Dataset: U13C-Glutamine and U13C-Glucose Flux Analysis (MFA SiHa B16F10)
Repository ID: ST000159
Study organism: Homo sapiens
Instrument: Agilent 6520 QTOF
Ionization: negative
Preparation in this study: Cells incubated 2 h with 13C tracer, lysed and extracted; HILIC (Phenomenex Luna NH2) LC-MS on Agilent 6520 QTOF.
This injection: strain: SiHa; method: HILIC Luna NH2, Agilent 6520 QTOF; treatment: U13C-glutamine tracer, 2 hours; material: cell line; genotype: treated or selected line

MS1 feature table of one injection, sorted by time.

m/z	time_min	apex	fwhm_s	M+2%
664.779	26.46	9.6e2	18	-
193.053	26.48	1.2e3	6	-
820.733	26.48	1.1e3	45	-
717.764	26.48	1.0e3	64	-
272.883	26.49	2.1e3	24	-
735.769	26.49	1.8e3	134	-
330.851	26.49	1.5e3	8	-
709.775	26.49	1.0e3	55	-
330.998	26.51	1.7e3	67	-
690.762	26.53	1.5e3	115	-
422.864	26.53	1.1e3	36	-
787.758	26.53	1.1e3	76	-
614.784	26.54	1.8e3	157	-
198.955	26.54	1.2e3	69	-
672.754	26.56	1.8e3	41	-
514.947	26.58	1.4e3	48	-
702.791	26.58	1.0e3	9	-
320.887	26.59	1.4e3	63	-
604.813	26.59	1.3e3	42	-
260.920	26.61	3.2e3	365	-
597.809	26.61	1.5e3	9	-
631.791	26.61	1.2e3	27	-
276.927	26.63	1.5e3	34	-
330.848	26.63	1.3e3	15	-
593.779	26.64	1.7e3	167	-
508.811	26.64	1.3e3	90	-
392.848	26.66	1.4e3	16	-
319.888	26.68	2.4e3	190	-
551.812	26.68	2.2e3	42	-
516.813	26.68	1.9e3	16	-
597.817	26.68	1.5e3	12	-
355.860	26.68	1.2e3	20	-
404.981	26.68	9.7e2	32	-
374.854	26.69	1.9e3	18	-
356.996	26.69	1.8e3	15	-
716.760	26.69	1.8e3	28	-
654.750	26.69	1.5e3	22	-
452.819	26.69	1.3e3	13	-
698.761	26.69	1.3e3	20	-
215.915	26.69	1.1e3	54	-
194.905	26.71	3.4e3	9	-
340.896	26.73	1.7e3	86	-
235.923	26.73	1.5e3	32	-
313.899	26.73	1.3e3	81	-
350.915	26.73	1.1e3	15	-
674.777	26.73	9.8e2	9	-
402.187	26.73	9.6e2	7	-
595.790	26.76	3.1e3	14	-
275.882	26.76	3.1e3	130	-
491.802	26.76	2.5e3	171	-
264.008	26.76	1.5e3	67	-
296.886	26.76	1.3e3	14	-
417.875	26.76	1.2e3	17	-
512.789	26.76	1.1e3	15	-
592.323	26.76	9.9e2	10	-
195.034	26.78	1.5e3	15	-
319.891	26.79	1.5e3	9	-
474.277	26.79	1.1e3	16	-
216.915	26.79	1.1e3	40	-
432.833	26.81	3.5e3	168	-
550.768	26.81	2.9e3	136	-
295.889	26.81	2.6e3	157	-
628.745	26.81	1.3e3	27	-
330.851	26.81	1.1e3	18	-
373.865	26.83	1.4e3	56	-
196.993	26.83	1.3e3	28	-
651.358	26.83	1.2e3	22	-
209.069	26.83	1.1e3	15	-
138.936	26.84	3.5e3	369	-
402.197	26.84	1.3e3	18	-
637.357	26.84	1.1e3	17	-
503.295	26.84	1.1e3	7	-
590.340	26.84	9.6e2	17	-
492.801	26.86	2.3e3	172	-
461.286	26.86	1.6e3	12	-
254.908	26.88	2.0e3	38	-
390.965	26.88	1.6e3	140	-
551.792	26.88	1.5e3	7	-
261.131	26.88	1.1e3	9	-
459.302	26.89	1.8e3	7	-
446.276	26.89	1.1e3	27	-
431.231	26.89	1.0e3	5	-
296.888	26.91	1.4e3	15	-
645.353	26.93	1.2e3	7	-
313.899	26.93	1.2e3	8	-
641.342	26.93	1.0e3	13	-
417.265	26.94	1.3e3	11	-
374.855	26.94	1.3e3	24	-
551.775	26.94	1.2e3	7	-
717.375	26.94	1.2e3	9	-
623.356	26.94	1.1e3	19	-
460.298	26.94	1.0e3	11	-
817.443	26.94	9.6e2	8	-
268.155	26.96	1.6e3	10	-
270.884	26.96	1.6e3	8	-
669.369	26.96	1.3e3	27	-
377.190	26.96	1.2e3	36	-
418.250	26.96	1.2e3	9	-
195.033	26.96	1.1e3	6	-
157.946	26.96	1.1e3	71	-
621.348	26.96	1.0e3	14	-
649.374	26.96	9.7e2	25	-
432.264	26.98	2.5e3	36	-
345.014	26.98	2.1e3	28	-
435.272	26.98	1.4e3	8	-
731.385	26.98	9.8e2	16	-
689.365	26.98	9.8e2	26	-
685.366	26.99	1.3e3	23	-
171.139	26.99	1.2e3	14	-
644.353	26.99	1.0e3	11	-
675.370	27.01	1.1e3	22	-
737.369	27.01	1.1e3	37	-
462.266	27.01	1.1e3	10	-
256.961	27.01	1.1e3	61	-
313.988	27.01	1.0e3	34	-
659.366	27.03	1.5e3	17	-
735.373	27.03	1.3e3	32	-
581.359	27.03	1.3e3	22	-
657.356	27.03	1.2e3	32	-
593.345	27.03	1.0e3	19	-
658.357	27.03	9.9e2	40	-
509.312	27.03	9.7e2	18	-
499.298	27.03	9.6e2	20	-
174.059	27.04	3.2e3	223	-
461.291	27.04	2.4e3	79	-
617.355	27.04	1.4e3	20	-
659.359	27.04	1.4e3	49	66
196.997	27.04	1.2e3	24	-
715.380	27.04	1.2e3	41	-
626.342	27.04	1.1e3	14	-
751.365	27.04	1.0e3	14	-
475.303	27.06	2.7e3	57	-
318.151	27.06	1.4e3	44	-
434.289	27.06	1.4e3	21	-
268.159	27.06	1.3e3	13	-
625.361	27.06	1.2e3	18	-
314.886	27.06	1.2e3	7	-
176.931	27.06	1.2e3	17	-
711.377	27.06	1.0e3	22	-
791.411	27.06	9.7e2	40	-
350.091	27.06	9.6e2	8	-
416.269	27.08	3.2e3	61	-
285.048	27.08	2.7e3	52	-
623.364	27.08	1.3e3	33	-
217.103	27.08	1.3e3	55	-
491.300	27.08	1.2e3	13	-
608.369	27.08	1.2e3	19	-
330.995	27.09	2.5e3	83	-
423.273	27.09	1.1e3	31	-
420.232	27.09	1.0e3	22	-
643.363	27.11	2.2e3	45	-
293.176	27.11	2.1e3	10	-
235.111	27.11	1.5e3	29	-
673.370	27.11	1.3e3	24	-
450.289	27.11	1.1e3	25	-
641.357	27.11	1.1e3	14	-
462.279	27.11	1.1e3	6	-
349.025	27.13	2.9e3	20	-
699.389	27.13	2.0e3	37	-
489.293	27.13	1.4e3	37	-
477.286	27.13	1.2e3	32	-
408.992	27.14	2.3e3	18	-
427.002	27.14	2.3e3	20	-
199.171	27.14	2.0e3	23	-
261.129	27.14	1.8e3	26	-
417.269	27.14	1.3e3	28	-
685.373	27.14	1.1e3	21	-
591.334	27.14	1.1e3	66	-
483.305	27.14	1.0e3	35	-
448.268	27.16	1.5e3	51	-
435.277	27.16	1.4e3	35	-
313.237	27.16	1.1e3	15	-
486.966	27.16	1.0e3	19	-
349.075	27.18	3.1e3	21	-
459.308	27.18	2.6e3	46	-
315.253	27.18	1.5e3	20	-
390.253	27.18	1.5e3	13	-
444.970	27.18	1.5e3	21	-
318.147	27.18	1.4e3	9	-
430.973	27.18	1.3e3	18	-
327.029	27.18	1.1e3	16	-
373.869	27.18	1.0e3	9	-
515.181	27.19	1.5e3	10	-
476.304	27.19	1.4e3	42	-
269.215	27.19	1.0e3	9	-
253.021	27.21	3.2e3	272	-
325.032	27.21	1.8e3	14	-
591.341	27.21	1.4e3	7	-
380.976	27.21	1.4e3	16	-
150.936	27.21	1.2e3	48	-
350.098	27.21	9.9e2	10	-
195.029	27.23	1.9e3	25	-
193.058	27.23	1.6e3	16	-
494.966	27.23	1.5e3	22	-
519.327	27.23	1.5e3	54	-
235.923	27.23	9.9e2	16	-
514.675	27.24	2.6e3	21	-
607.381	27.24	2.3e3	45	-
192.070	27.24	2.1e3	154	-
146.029	27.24	2.1e3	127	-
609.355	27.24	1.5e3	48	-
617.354	27.24	1.4e3	19	-
501.669	27.24	1.3e3	11	-
449.289	27.26	2.7e3	65	-
208.072	27.26	2.2e3	60	-
404.233	27.26	1.7e3	46	-
306.145	27.26	1.2e3	20	-
323.191	27.27	1.2e3	12	-
462.282	27.27	1.1e3	17	-
474.289	27.27	1.0e3	55	-
439.114	27.29	3.0e3	17	-
447.275	27.29	2.8e3	69	-
261.128	27.29	1.6e3	69	-
239.062	27.29	1.3e3	11	-
494.302	27.29	1.0e3	8	-
445.287	27.31	1.0e3	22	-
423.041	27.31	9.6e2	13	-
463.280	27.32	1.4e3	54	-
347.209	27.32	1.3e3	16	-
217.100	27.32	1.1e3	9	-
501.665	27.32	1.0e3	7	-
432.264	27.34	2.5e3	56	-
517.091	27.34	1.6e3	23	-
279.161	27.34	1.4e3	23	-
515.675	27.34	1.3e3	15	-
297.154	27.36	2.0e3	23	-
304.170	27.36	1.6e3	83	-
202.055	27.36	1.2e3	56	-
208.071	27.37	2.2e3	17	-
235.114	27.37	1.3e3	22	-
334.147	27.37	1.1e3	25	-
194.927	27.39	3.0e3	17	-
473.290	27.39	1.8e3	87	-
390.251	27.39	1.5e3	54	-
434.285	27.39	1.1e3	17	-
491.298	27.39	1.0e3	37	-
196.907	27.41	2.9e3	14	-
192.906	27.41	1.8e3	29	-
247.046	27.41	1.1e3	26	-
493.316	27.41	1.0e3	14	-
354.856	27.42	2.8e3	66	-
254.906	27.42	1.6e3	39	-
465.282	27.42	1.5e3	23	-
272.883	27.42	1.3e3	57	-
150.937	27.42	1.1e3	35	-
176.930	27.42	1.0e3	5	-
332.886	27.42	1.0e3	8	-
423.045	27.42	9.9e2	8	-
265.005	27.42	9.6e2	25	-
270.882	27.44	1.8e3	44	-
157.124	27.44	1.4e3	40	-
293.178	27.44	1.4e3	13	-
281.249	27.44	1.2e3	15	-
291.101	27.44	1.2e3	31	-
134.972	27.44	1.0e3	7	-
263.105	27.44	1.0e3	28	-
168.964	27.46	1.6e3	26	-
325.027	27.47	1.2e3	30	-
194.905	27.49	2.6e3	9	-
196.994	27.49	1.6e3	29	-
193.058	27.49	1.6e3	10	-
347.096	27.49	1.5e3	10	-
489.292	27.49	1.3e3	10	-
417.270	27.49	1.1e3	16	-
519.110	27.51	2.2e3	36	-
521.109	27.51	1.2e3	32	-
463.275	27.52	1.3e3	23	-
390.965	27.52	1.2e3	17	-
413.825	27.54	1.9e3	26	-
430.969	27.54	1.1e3	23	-
277.120	27.54	1.1e3	23	-
347.210	27.56	9.9e2	24	-
520.113	27.56	9.8e2	36	-
311.115	27.59	1.4e3	12	-
247.043	27.59	9.8e2	11	-
339.894	27.61	1.3e3	9	-
120.037	27.61	9.9e2	17	-
194.906	27.62	3.1e3	10	-
194.936	27.64	3.2e3	9	-
196.905	27.66	2.3e3	73	-
475.296	27.66	1.5e3	12	-
603.067	27.67	2.2e3	31	-
361.120	27.67	1.2e3	15	-
223.031	27.67	1.1e3	22	-
307.080	27.67	1.1e3	89	-
553.818	27.69	1.3e3	113	-
177.038	27.71	1.8e3	16	-
445.132	27.71	1.6e3	23	-
260.920	27.71	1.1e3	34	-
419.083	27.71	9.7e2	20	-
356.996	27.72	1.6e3	27	-
265.003	27.72	1.3e3	12	-
404.232	27.74	1.3e3	56	-
481.173	27.74	1.0e3	18	-
285.047	27.76	2.3e3	13	-
193.056	27.76	2.0e3	30	-
569.099	27.76	1.5e3	15	-
427.140	27.76	1.4e3	25	-
345.012	27.76	1.3e3	25	-
647.074	27.76	1.2e3	24	-
260.923	27.76	1.1e3	9	-
468.163	27.77	1.7e3	18	-
311.112	27.77	1.6e3	35	-
270.937	27.77	1.0e3	18	-
958.520	27.79	3.1e3	23	-
607.384	27.79	1.5e3	22	-
176.929	27.81	1.3e3	12	-
492.795	27.82	1.2e3	7	-
157.125	27.82	1.1e3	20	-
489.294	27.82	1.1e3	15	-
463.274	27.86	1.2e3	26	-
194.926	27.87	2.6e3	11	-
177.040	27.87	2.5e3	20	-
287.912	27.87	1.3e3	172	-
569.100	27.87	1.1e3	7	-
277.121	27.87	9.9e2	10	-
475.301	27.89	1.6e3	31	-
390.963	27.89	1.3e3	16	-
277.126	27.89	1.1e3	19	-
275.879	27.91	1.5e3	11	-
134.974	27.91	1.1e3	37	-
208.071	27.92	2.3e3	34	-
432.834	27.92	1.4e3	33	-
293.174	27.94	1.3e3	31	-
418.251	27.94	1.2e3	11	-
150.938	27.94	1.2e3	7	-
195.033	27.96	2.3e3	39	-
361.190	27.96	1.7e3	79	-
318.149	27.96	1.5e3	192	-
275.881	27.96	1.4e3	54	-
537.805	27.96	1.1e3	35	-
595.778	27.96	1.0e3	34	-
596.799	27.96	9.8e2	23	-
520.845	27.97	1.1e3	25	-
194.937	27.99	2.8e3	14	-
433.137	27.99	1.5e3	25	-
612.786	27.99	1.4e3	108	-
132.937	27.99	1.2e3	91	-
272.881	27.99	1.1e3	23	-
581.359	27.99	9.7e2	9	-
288.910	28.01	2.8e3	195	-
459.304	28.01	1.5e3	8	-
481.176	28.01	1.3e3	10	-
195.033	28.02	2.5e3	107	-
494.955	28.02	1.3e3	38	-
514.947	28.02	1.3e3	131	-
257.925	28.04	2.3e3	148	-
434.972	28.04	2.2e3	79	-
267.149	28.04	1.6e3	42	-
205.159	28.04	1.6e3	18	-
192.904	28.04	1.4e3	39	-
656.788	28.04	1.3e3	27	-
217.101	28.04	9.7e2	28	-
233.045	28.06	1.5e3	50	-
607.379	28.06	1.1e3	32	-
499.845	28.06	1.1e3	112	-
842.590	28.07	1.4e3	57	-
319.887	28.07	9.7e2	40	-
364.890	28.09	1.8e3	90	-
519.849	28.09	1.7e3	94	-
260.920	28.09	1.4e3	86	-
459.308	28.09	1.3e3	12	-
517.131	28.09	1.1e3	8	-
390.307	28.09	1.1e3	18	-
536.807	28.12	3.1e3	121	-
270.880	28.12	1.6e3	11	-
577.820	28.12	1.4e3	108	-
93.035	28.14	1.5e3	34	-
393.289	28.14	1.5e3	16	-
265.005	28.14	1.4e3	51	-
437.971	28.14	9.8e2	20	-
455.835	28.16	2.2e3	152	-
254.907	28.16	1.3e3	56	-
539.144	28.16	1.3e3	57	-
638.783	28.16	1.1e3	50	-
168.965	28.16	1.1e3	34	-
515.151	28.17	1.7e3	28	-
442.870	28.17	1.5e3	124	-
270.938	28.17	1.5e3	21	-
816.574	28.17	1.4e3	56	-
291.103	28.17	1.2e3	7	-
345.013	28.17	1.2e3	56	-
390.967	28.17	1.1e3	26	-
285.047	28.19	2.7e3	32	-
481.181	28.19	1.7e3	14	-
579.815	28.19	1.5e3	104	-
537.808	28.19	1.0e3	52	-
357.999	28.19	9.7e2	27	-
959.524	28.21	2.1e3	46	-
465.149	28.21	2.1e3	19	-
723.495	28.21	1.6e3	79	-
596.806	28.21	1.0e3	6	-
380.971	28.21	9.8e2	17	-
880.022	28.24	1.4e3	269	-
377.190	28.26	1.1e3	31	-
457.831	28.29	2.9e3	145	-
177.040	28.29	1.9e3	23	-
439.877	28.29	1.9e3	151	-
297.155	28.29	1.1e3	9	-
253.019	28.31	2.4e3	8	-
